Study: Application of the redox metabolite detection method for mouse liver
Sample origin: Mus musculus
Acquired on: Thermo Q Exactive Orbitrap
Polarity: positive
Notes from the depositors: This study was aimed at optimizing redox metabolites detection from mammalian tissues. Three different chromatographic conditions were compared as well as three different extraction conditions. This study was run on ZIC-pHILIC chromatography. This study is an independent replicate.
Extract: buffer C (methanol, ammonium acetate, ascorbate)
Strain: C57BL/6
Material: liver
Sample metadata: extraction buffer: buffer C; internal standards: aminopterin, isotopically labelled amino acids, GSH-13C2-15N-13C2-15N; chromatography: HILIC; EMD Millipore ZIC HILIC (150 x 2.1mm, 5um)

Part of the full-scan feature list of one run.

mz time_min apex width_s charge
150.027 14.06 3.4e4 18 -
267.113 14.09 8.9e4 22 -
148.110 14.09 4.3e4 23 -
155.118 14.09 3.2e4 65 -
220.182 14.09 2.6e4 14 -
169.095 14.11 2.5e5 21 -
705.306 14.11 6.5e4 29 -
331.016 14.11 5.0e4 26 -
265.045 14.11 5.0e4 24 -
359.164 14.11 4.9e4 15 -
210.109 14.11 4.2e4 14 -
363.046 14.11 4.0e4 23 -
147.107 14.11 3.9e4 11 -
311.035 14.11 3.1e4 19 -
289.053 14.11 2.9e4 9 -
415.211 14.11 2.7e4 20 -
112.076 14.11 2.2e4 13 -
231.069 14.14 1.7e5 24 -
84.081 14.14 1.4e5 21 -
358.200 14.14 7.8e4 19 -
779.516 14.14 6.6e4 19 -
209.075 14.14 6.4e4 25 -
74.098 14.14 5.3e4 11 -
380.241 14.14 3.6e4 36 -
779.335 14.14 3.3e4 14 -
444.331 14.14 3.1e4 18 -
360.362 14.14 3.0e4 76 -
465.376 14.14 2.9e4 9 -
331.165 14.14 2.8e4 8 -
415.042 14.14 2.8e4 57 -
285.069 14.14 2.7e4 9 -
348.070 14.14 2.6e4 17 -
117.102 14.14 2.4e4 11 -
155.127 14.16 1.3e5 20 -
266.079 14.16 1.0e5 25 -
226.086 14.16 9.7e4 22 -
137.103 14.16 6.2e4 18 -
297.041 14.16 6.1e4 26 -
659.748 14.16 4.8e4 11 -
249.067 14.16 4.6e4 20 -
251.135 14.16 3.8e4 22 -
403.305 14.16 3.6e4 223 -
385.028 14.16 3.3e4 12 -
435.300 14.16 2.9e4 100 -
358.980 14.16 2.8e4 11 -
232.154 14.16 2.6e4 22 -
173.165 14.16 2.4e4 11 -
393.139 14.16 2.3e4 12 -
129.102 14.19 1.4e5 22 -
225.052 14.19 8.8e4 24 -
147.107 14.19 4.0e4 14 -
191.103 14.19 3.9e4 20 -
247.178 14.19 3.8e4 23 -
337.033 14.19 3.6e4 17 -
244.097 14.19 3.6e4 19 -
333.334 14.19 3.4e4 30 -
371.009 14.19 3.4e4 14 -
116.053 14.19 3.4e4 121 -
535.265 14.19 2.6e4 20 -
177.102 14.19 2.6e4 36 -
211.169 14.19 2.6e4 11 -
260.171 14.19 2.3e4 17 -
148.025 14.19 2.3e4 25 -
714.558 14.21 1.4e5 9 -
714.976 14.21 7.4e4 24 -
705.222 14.21 6.9e4 23 -
933.403 14.21 6.1e4 14 -
244.191 14.21 2.8e4 19 -
350.326 14.21 2.6e4 15 -
186.185 14.21 2.5e4 15 -
317.149 14.21 2.3e4 11 -
173.154 14.21 2.2e4 21 -
714.643 14.24 1.4e5 6 -
714.809 14.24 1.3e5 14 -
779.609 14.24 9.4e4 17 -
705.138 14.24 8.4e4 30 -
779.427 14.24 6.4e4 21 -
268.163 14.24 3.7e4 18 -
664.462 14.24 3.4e4 114 -
206.067 14.24 3.1e4 404 -
572.488 14.24 2.9e4 50 -
214.180 14.24 2.6e4 17 -
226.097 14.24 2.4e4 38 -
488.300 14.24 2.4e4 22 -
472.339 14.24 2.3e4 27 -
705.388 14.26 3.3e4 23 -
492.404 14.26 2.5e4 20 -
793.595 14.29 6.7e4 24 -
769.150 14.29 4.6e4 14 -
124.059 14.29 4.0e4 89 -
482.405 14.29 3.2e4 193 -
251.047 14.29 2.5e4 6 -
123.080 14.29 2.5e4 66 -
180.159 14.29 2.5e4 21 -
197.154 14.29 2.3e4 26 -
835.416 14.31 5.7e4 15 -
835.099 14.31 5.2e4 9 -
755.897 14.31 4.9e4 21 -
933.345 14.31 3.2e4 9 -
280.105 14.31 2.9e4 169 -
358.980 14.31 2.8e4 44 -
178.131 14.31 2.4e4 54 -
166.086 14.31 2.4e4 11 -
793.544 14.34 6.2e4 8 -
704.971 14.34 3.8e4 14 2
557.246 14.34 3.4e4 41 -
252.123 14.34 2.8e4 71 -
933.461 14.36 6.0e4 17 -
218.186 14.36 5.4e4 62 -
769.241 14.36 4.3e4 24 -
240.142 14.36 2.8e4 81 -
120.024 14.36 2.7e4 6 -
100.024 14.36 2.6e4 80 -
705.055 14.39 7.5e4 6 -
261.121 14.39 2.4e4 14 -
793.443 14.41 4.1e4 14 -
364.121 14.41 2.6e4 8 -
117.102 14.44 2.5e4 226 -
933.522 14.46 4.6e4 12 -
372.066 14.46 2.5e4 56 -
153.127 14.49 2.3e4 27 -
255.097 14.51 1.2e5 38 -
421.321 14.51 3.1e4 367 -
526.431 14.51 2.7e4 77 -
185.117 14.51 2.3e4 43 -
933.284 14.54 3.4e4 12 -
136.076 14.54 2.4e4 17 -
139.018 14.56 1.9e5 56 -
881.714 14.56 4.2e4 15 -
220.920 14.56 2.4e4 14 -
157.029 14.56 2.2e4 15 -
933.404 14.59 6.1e4 15 -
138.074 14.59 5.7e4 41 -
141.066 14.59 2.8e4 68 -
237.169 14.59 2.5e4 17 -
350.326 14.59 2.3e4 33 -
140.972 14.59 2.3e4 11 -
476.394 14.61 3.7e4 128 -
220.925 14.61 3.1e4 66 -
416.373 14.61 3.0e4 71 -
239.932 14.61 2.9e4 91 -
96.044 14.61 2.5e4 14 -
137.984 14.64 5.0e4 217 -
714.976 14.64 3.7e4 15 -
758.219 14.64 3.5e4 84 -
146.081 14.64 2.4e4 18 -
685.201 14.64 2.4e4 41 -
444.331 14.66 2.6e4 21 -
161.092 14.66 2.4e4 68 -
238.898 14.69 2.7e4 97 -
769.148 14.71 3.7e4 12 -
139.075 14.71 2.9e4 32 -
132.077 14.71 2.4e4 8 -
74.099 14.74 3.4e4 9 -
405.300 14.74 2.3e4 14 -
115.112 14.76 3.3e4 290 -
322.295 14.76 3.0e4 107 -
183.102 14.79 3.1e4 139 -
260.912 14.79 2.4e4 24 -
96.957 14.81 7.0e4 431 -
170.925 14.81 2.6e4 92 -
218.895 14.84 3.3e4 217 -
304.937 14.84 2.9e4 98 -
223.064 14.84 2.3e4 9 -
380.241 14.86 2.7e4 72 -
332.005 14.86 2.6e4 181 -
545.460 14.86 2.4e4 63 -
139.018 14.89 1.6e5 15 -
211.169 14.91 2.6e4 57 -
244.190 14.91 2.4e4 65 -
124.041 14.91 2.4e4 32 -
139.018 14.97 1.6e5 27 -
226.936 14.97 3.7e4 157 -
127.112 14.97 2.2e4 30 -
115.075 14.99 2.7e4 89 -
117.139 14.99 2.6e4 47 -
173.165 14.99 2.5e4 122 -
197.154 14.99 2.5e4 14 -
148.025 14.99 2.3e4 9 -
317.149 14.99 2.2e4 36 -
162.112 15.02 1.4e5 6 -
364.121 15.02 1.4e5 8 -
130.050 15.02 1.3e5 6 -
202.069 15.02 1.1e5 6 -
204.123 15.02 1.1e5 6 -
132.077 15.02 9.5e4 6 -
147.077 15.02 8.3e4 8 -
137.046 15.02 6.2e4 8 -
104.107 15.02 4.7e4 12 -
163.079 15.02 3.2e4 30 -
190.050 15.02 3.1e4 112 -
148.060 15.02 2.8e4 9 -
166.086 15.02 2.5e4 36 -
292.202 15.02 2.4e4 8 -
167.154 15.02 2.4e4 41 -
357.282 15.04 3.2e4 94 -
238.180 15.04 2.5e4 32 -
230.175 15.04 2.2e4 21 -
112.112 15.07 2.2e4 14 -
394.352 15.09 2.5e4 15 -
140.959 15.09 2.4e4 45 -
225.196 15.09 2.3e4 33 -
260.912 15.12 2.9e4 18 -
424.363 15.12 2.3e4 14 -
437.345 15.14 2.4e4 11 -
252.163 15.17 4.2e4 12 -
75.093 15.17 2.3e4 20 -
211.952 15.19 3.0e4 211 -
125.038 15.19 2.6e4 45 -
350.326 15.19 2.3e4 20 -
136.950 15.22 1.4e5 436 -
226.097 15.22 2.3e4 30 -
274.910 15.24 3.9e4 35 -
197.154 15.24 2.3e4 9 -
251.047 15.27 2.3e4 50 -
195.138 15.34 2.6e4 41 -
186.185 15.37 3.0e4 136 -
280.162 15.37 3.0e4 243 -
181.122 15.37 2.2e4 51 -
189.135 15.39 1.1e5 21 -
114.055 15.39 3.3e4 26 -
448.290 15.39 3.0e4 169 -
188.129 15.39 2.6e4 97 -
309.227 15.39 2.2e4 17 -
156.102 15.39 2.2e4 12 -
492.404 15.42 3.2e4 133 -
173.154 15.44 3.0e4 217 -
197.008 15.49 3.1e4 175 -
150.027 15.49 3.1e4 231 -
120.044 15.52 3.0e4 172 -
244.933 15.52 2.5e4 127 -
220.925 15.52 2.3e4 15 -
187.133 15.54 2.7e4 60 -
217.107 15.54 2.6e4 14 -
139.018 15.57 1.6e5 15 -
180.044 15.57 3.3e4 152 -
125.038 15.57 2.8e4 113 -
120.972 15.59 5.1e4 113 -
203.223 15.59 2.6e4 21 -
230.140 15.59 2.4e4 44 -
168.138 15.59 2.3e4 44 -
186.197 15.62 2.3e4 23 -
444.331 15.64 3.2e4 84 -
220.133 15.64 2.9e4 343 -
457.158 15.64 2.9e4 125 -
352.921 15.64 2.2e4 32 -
148.025 15.67 2.4e4 38 -
139.018 15.69 1.5e5 15 -
535.265 15.69 3.0e4 106 -
211.169 15.69 2.6e4 35 -
136.076 15.72 2.2e4 26 -
122.096 15.74 2.6e4 47 -
234.149 15.74 2.4e4 14 -
364.121 15.77 2.1e5 11 -
162.113 15.77 1.9e5 14 -
204.123 15.77 1.6e5 12 -
137.046 15.77 1.2e5 12 -
147.076 15.77 1.1e5 14 -
132.077 15.77 1.0e5 12 -
327.116 15.77 7.6e4 12 -
104.107 15.77 6.0e4 14 -
146.081 15.77 4.3e4 78 -
148.060 15.77 2.9e4 36 -
145.050 15.77 2.8e4 39 -
119.090 15.79 3.0e4 8 -
140.959 15.79 2.5e4 21 -
252.123 15.82 2.3e4 27 -
204.087 15.85 2.7e4 51 -
319.149 15.87 1.8e5 6 -
202.069 15.87 1.7e5 14 -
173.092 15.87 5.0e4 12 -
580.322 15.87 4.1e4 172 -
163.079 15.87 3.6e4 45 -
170.118 15.87 2.9e4 54 -
166.098 15.87 2.5e4 23 -
350.326 15.87 2.5e4 30 -
488.300 15.87 2.2e4 9 -
416.373 15.92 3.1e4 30 -
445.119 15.92 2.4e4 23 -
612.181 15.95 2.6e4 84 -
201.087 15.97 2.3e4 32 -
223.064 15.97 2.3e4 78 -
258.110 16.00 2.6e5 9 -
132.077 16.00 2.6e5 6 -
327.116 16.00 2.3e5 9 -
130.050 16.00 2.3e5 6 -
323.144 16.00 2.2e5 8 -
147.076 16.00 2.2e5 6 -
137.046 16.00 2.0e5 6 -
305.134 16.00 1.8e5 11 -
208.118 16.00 1.6e5 8 -
139.018 16.00 1.5e5 32 -
234.097 16.00 1.4e5 14 -
252.107 16.00 1.2e5 14 -
232.154 16.00 9.8e4 11 -
144.102 16.00 9.7e4 8 -
104.107 16.00 9.1e4 12 -
116.071 16.00 8.4e4 8 -
138.055 16.00 7.5e4 6 -
348.070 16.00 7.4e4 12 -
158.118 16.00 5.3e4 27 -
145.170 16.00 4.5e4 128 -
246.181 16.00 3.7e4 18 -
168.138 16.00 2.5e4 15 -
464.144 16.05 3.0e4 98 -
685.202 16.05 2.6e4 14 -
526.431 16.10 2.7e4 160 -
237.169 16.10 2.7e4 63 -
304.936 16.10 2.3e4 41 -
100.024 16.12 2.4e4 140 -
171.959 16.15 2.9e4 186 -
125.107 16.15 2.9e4 54 -
182.024 16.15 2.5e4 18 -
570.456 16.17 2.3e4 26 -
75.094 16.17 2.2e4 30 -
352.921 16.20 2.7e4 32 -
175.133 16.20 2.5e4 47 -
226.097 16.22 2.6e4 33 -
157.029 16.22 2.3e4 53 -
319.149 16.25 1.5e5 6 -
203.053 16.25 9.7e4 30 -
343.142 16.25 4.7e4 17 -
214.180 16.25 3.2e4 231 -
166.086 16.25 2.7e4 60 -
191.128 16.25 2.6e4 32 -
468.389 16.25 2.5e4 12 -
234.149 16.27 2.3e4 51 -
190.050 16.30 2.4e4 36 -
220.920 16.30 2.4e4 86 -
424.363 16.32 2.3e4 11 -
141.051 16.37 6.9e4 450 -
185.154 16.37 3.0e4 204 -
148.025 16.37 2.5e4 29 -
438.841 16.40 2.7e4 74 -
211.169 16.40 2.3e4 21 -
124.076 16.42 2.4e4 12 -
225.196 16.45 2.6e4 186 -
126.091 16.50 2.3e4 42 -
152.071 16.50 2.3e4 20 -
758.219 16.52 2.9e4 148 -
118.068 16.55 2.7e4 223 -
327.078 16.55 2.5e4 50 -
130.933 16.57 4.0e4 338 -
237.169 16.57 2.6e4 30 -
239.128 16.57 2.3e4 81 -
114.055 16.60 2.7e4 189 -
123.080 16.62 3.0e4 87 -
378.874 16.62 2.9e4 98 -
260.912 16.62 2.7e4 69 -
244.933 16.65 2.3e4 50 -
319.149 16.70 1.6e5 6 -
162.112 16.70 1.2e5 12 -
364.121 16.70 1.1e5 6 -
309.129 16.70 9.5e4 6 -
147.076 16.70 8.0e4 8 -
327.116 16.70 7.4e4 6 -
132.077 16.70 6.2e4 17 -
258.110 16.70 5.9e4 14 -
208.118 16.70 5.6e4 8 -
173.092 16.70 3.2e4 33 -
160.133 16.70 2.6e4 15 -
159.065 16.70 2.3e4 39 -
251.070 16.73 2.7e4 78 -
173.165 16.73 2.6e4 124 -
375.925 16.73 2.5e4 48 -
116.053 16.73 2.3e4 53 -
126.055 16.75 8.6e4 420 -
139.018 16.78 1.5e5 14 -
148.060 16.78 2.6e4 30 -
294.206 16.78 2.3e4 26 -
323.144 16.80 4.8e4 17 -
155.118 16.80 3.5e4 84 -
343.143 16.80 3.5e4 15 -
116.002 16.80 2.5e4 101 -
213.185 16.80 2.2e4 14 -
239.102 16.83 3.7e4 33 -
476.394 16.83 2.4e4 27 -
195.138 16.83 2.3e4 18 -
314.147 16.85 2.3e4 15 -
220.177 16.88 3.0e4 59 -
120.102 16.93 5.7e4 166 -
185.165 16.93 2.4e4 39 -
319.150 16.95 1.0e5 6 -
87.092 16.95 2.4e4 17 -
212.164 17.00 2.3e4 54 -
139.018 17.03 1.2e5 12 -
759.220 17.05 2.2e4 11 -
284.196 17.08 1.2e5 231 -
311.944 17.08 3.8e4 142 -
353.120 17.08 2.5e4 50 -
116.002 17.08 2.2e4 17 -
74.098 17.10 5.1e4 12 -
117.139 17.10 3.9e4 39 -
178.123 17.13 2.9e4 299 -
453.902 17.13 2.4e4 30 -
156.991 17.13 2.2e4 14 -
233.967 17.18 6.9e4 186 -
139.018 17.20 1.5e5 17 -
375.937 17.20 5.5e4 202 -
122.006 17.20 4.2e4 310 -
